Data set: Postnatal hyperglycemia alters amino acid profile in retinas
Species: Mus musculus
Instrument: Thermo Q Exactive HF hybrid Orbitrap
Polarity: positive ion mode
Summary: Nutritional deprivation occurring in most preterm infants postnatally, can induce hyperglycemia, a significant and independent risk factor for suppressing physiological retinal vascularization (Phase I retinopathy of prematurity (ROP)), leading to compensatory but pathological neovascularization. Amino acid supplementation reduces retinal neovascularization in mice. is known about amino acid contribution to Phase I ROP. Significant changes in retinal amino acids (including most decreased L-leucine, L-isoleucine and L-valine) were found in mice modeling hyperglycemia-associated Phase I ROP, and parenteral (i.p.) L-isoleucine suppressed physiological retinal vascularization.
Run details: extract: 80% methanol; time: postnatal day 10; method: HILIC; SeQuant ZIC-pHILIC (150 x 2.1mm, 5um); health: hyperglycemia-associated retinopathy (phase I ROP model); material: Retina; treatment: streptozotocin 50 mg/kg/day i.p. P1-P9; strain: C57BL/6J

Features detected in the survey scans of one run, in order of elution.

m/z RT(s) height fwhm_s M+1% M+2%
238.092 903 3.8e4 16 - -
265.111 904 1.5e5 44 12 -
334.965 904 4.0e4 14 - -
206.152 906 2.0e5 22 - -
341.003 906 4.9e4 41 - -
236.998 908 2.2e5 39 6 -
606.085 908 1.1e5 15 20 -
230.990 908 5.7e4 22 - -
406.145 910 1.1e5 22 18 -
206.653 910 4.1e4 20 - -
258.980 910 3.9e4 55 - -
188.115 911 3.3e5 14 13 -
260.197 913 3.1e5 19 10 -
375.224 913 8.8e4 15 20 -
165.088 914 1.4e5 73 - -
464.082 918 3.0e5 14 15 -
257.153 918 6.4e4 47 12 -
486.063 918 6.0e4 14 18 -
328.075 923 5.2e4 13 - -
306.093 923 4.6e4 13 - -
371.604 925 2.6e5 14 27 -
110.072 925 1.9e5 80 - -
742.203 925 9.7e4 14 26 -
330.073 928 4.9e4 66 - -
387.140 935 1.2e5 26 20 -
424.102 936 8.9e4 14 16 -
399.145 936 3.8e4 50 - -
262.907 937 6.9e4 98 - -
364.203 937 3.7e4 20 38 -
90.092 942 4.2e5 33 3 -
142.948 946 3.8e5 105 - -
306.075 946 2.0e5 13 10 4
328.057 946 1.0e5 14 12 -
193.095 946 3.8e4 87 - -
218.984 947 4.9e4 111 - -
105.043 949 7.3e4 114 - -
301.152 949 7.0e4 21 - -
183.975 950 5.1e4 101 - -
175.186 960 4.2e4 19 - -
250.038 961 1.4e5 24 9 -
598.069 962 1.7e5 15 16 4
523.998 962 8.7e4 40 12 -
130.086 962 7.9e4 22 - -
84.081 962 4.5e4 22 - -
603.024 965 8.6e4 15 20 -
203.097 965 7.8e4 15 - -
625.006 965 4.8e4 15 - -
405.009 965 4.0e4 15 - -
203.201 967 6.3e4 7 - -
204.147 968 9.3e4 23 - -
220.925 978 8.3e4 104 - -
217.950 980 5.4e4 98 - -
239.932 980 4.5e4 93 - -
164.930 987 2.4e5 90 - -
186.912 989 6.4e4 82 - -
146.165 989 5.2e4 90 - -
76.076 990 1.9e5 25 - -
242.907 990 4.2e4 89 - -
140.037 993 4.1e4 29 - -
214.647 994 1.2e5 22 18 -
168.946 994 8.2e4 65 - -
203.956 996 5.2e4 85 - -
234.918 996 4.0e4 44 - -
202.921 1000 7.3e4 40 - -
162.929 1000 4.8e4 80 - -
86.097 1001 2.6e5 32 5 -
185.128 1004 2.5e5 22 18 -
369.249 1007 2.0e5 25 18 -
179.128 1012 3.2e5 24 - -
388.022 1012 1.5e5 30 9 -
273.148 1012 6.8e4 13 - -
464.018 1012 6.7e4 13 - -
357.249 1014 2.6e5 26 - -
367.044 1014 5.5e4 27 - -
103.087 1017 5.7e4 30 - -
179.630 1018 5.0e4 21 - -
358.252 1018 4.3e4 23 - -
240.050 1019 8.9e4 14 - -
343.944 1019 7.2e4 11 - -
385.717 1019 6.5e4 16 - -
212.039 1019 4.5e4 20 - -
988.648 1019 4.2e4 14 - -
176.034 1019 3.9e4 11 - -
194.045 1021 3.5e5 14 9 -
258.061 1021 2.7e5 14 12 -
286.055 1021 2.6e5 14 16 -
212.055 1021 2.1e5 14 9 -
986.198 1021 1.7e5 9 35 15
130.086 1021 9.8e4 23 - -
681.103 1021 6.3e4 12 - -
981.242 1021 4.7e4 9 50 -
988.532 1021 4.3e4 8 - -
276.071 1022 4.3e5 14 12 -
421.181 1022 1.8e5 13 18 -
84.045 1022 8.2e4 18 - -
189.207 1022 7.2e4 15 - -
710.078 1022 4.5e4 9 - -
212.151 1022 4.3e4 20 - -
268.045 1022 3.8e4 12 - -
643.147 1022 3.8e4 11 - -
425.140 1023 2.3e5 15 16 -
687.111 1023 2.1e5 18 25 6
130.050 1023 1.8e5 22 - -
322.179 1023 1.6e5 10 14 -
321.969 1023 1.3e5 9 - -
492.182 1023 1.3e5 13 21 -
86.061 1023 1.3e5 36 - -
401.050 1023 1.1e5 20 14 -
189.206 1023 6.8e4 19 - -
190.157 1023 5.2e4 19 - -
230.096 1023 4.7e4 27 - -
84.081 1023 4.6e4 26 - -
212.149 1023 4.0e4 19 - -
161.128 1025 3.9e5 24 7 -
239.139 1025 1.3e5 741 - -
338.341 1025 1.3e5 538 - -
144.102 1025 6.4e4 24 - -
988.587 1025 4.4e4 13 - -
709.093 1026 4.0e4 22 - -
322.186 1026 3.9e4 9 - -
555.147 1027 2.1e5 20 19 -
308.091 1027 2.0e5 24 - -
423.032 1027 6.0e4 26 - -
366.040 1029 4.8e5 27 - -
243.158 1030 3.4e5 21 23 -
83.086 1030 7.5e4 40 - -
257.153 1030 6.3e4 27 - -
464.008 1030 4.5e4 14 - -
410.004 1030 4.3e4 12 - -
234.077 1031 2.4e5 24 8 4
101.116 1031 1.8e5 38 - -
152.092 1034 5.7e4 37 - -
242.907 1040 3.9e4 104 - -
164.930 1042 2.2e5 105 - -
217.950 1042 5.3e4 105 - -
262.907 1042 3.8e4 101 - -
142.948 1044 3.1e5 107 - -
220.925 1044 6.8e4 102 - -
186.912 1045 6.1e4 101 - -
133.124 1048 4.1e4 12 - -
236.998 1049 4.4e4 104 - -
133.069 1052 5.8e4 8 - -
177.061 1055 8.3e4 22 - -
177.087 1055 6.8e4 23 - -
155.079 1056 2.5e5 22 4 -
117.074 1060 1.5e5 26 8 -
70.066 1060 1.3e5 28 - -
133.125 1060 6.0e4 11 - -
116.094 1060 3.8e4 11 - -
659.826 1063 1.3e5 46 - -
659.594 1063 8.6e4 24 - -
779.702 1063 6.6e4 35 - -
218.984 1063 3.8e4 109 - -
612.839 1064 7.8e4 33 - -
133.069 1064 5.2e4 12 - -
612.695 1066 8.3e4 14 - -
779.338 1068 4.9e4 31 - -
779.611 1070 6.8e4 39 - -
779.793 1070 4.8e4 46 - -
659.671 1071 1.1e5 35 - -
779.428 1071 6.0e4 22 - -
660.134 1071 4.2e4 21 - -
857.471 1071 4.1e4 19 - -
659.748 1073 1.7e5 39 - -
612.767 1073 9.4e4 28 - -
660.057 1073 4.6e4 35 - -
612.981 1073 3.9e4 31 - -
659.903 1074 1.1e5 24 - -
714.476 1074 9.0e4 39 175 -
715.061 1074 6.0e4 18 - -
714.727 1075 2.0e5 40 - -
714.560 1075 1.6e5 39 69 -
714.643 1077 1.8e5 44 - -
714.978 1077 8.6e4 33 - -
779.520 1077 7.8e4 44 - -
714.393 1077 6.1e4 32 - -
659.980 1078 9.4e4 35 - -
612.552 1080 4.9e4 18 52 -
612.624 1081 7.5e4 29 - -
612.910 1081 5.5e4 28 - -
857.571 1081 4.5e4 17 - -
112.087 1084 7.0e4 73 - -
123.056 1085 1.2e5 46 - -
451.119 1085 1.2e5 14 21 -
84.081 1085 5.3e4 25 - -
255.097 1087 2.2e5 36 12 -
130.086 1087 9.7e4 22 - -
473.101 1089 6.2e4 15 20 -
183.110 1089 4.6e4 24 - -
144.102 1091 1.3e5 24 7 -
251.160 1092 4.4e4 25 - -
144.108 1096 5.5e4 21 - -
290.145 1098 4.0e4 22 - -
247.179 1099 1.2e5 24 8 8
268.163 1099 1.1e5 22 - -
229.155 1099 6.8e4 21 - -
105.103 1099 3.8e4 112 - -
124.096 1101 1.2e5 19 - -
117.103 1101 3.7e4 28 - -
246.251 1103 1.2e5 11 15 -
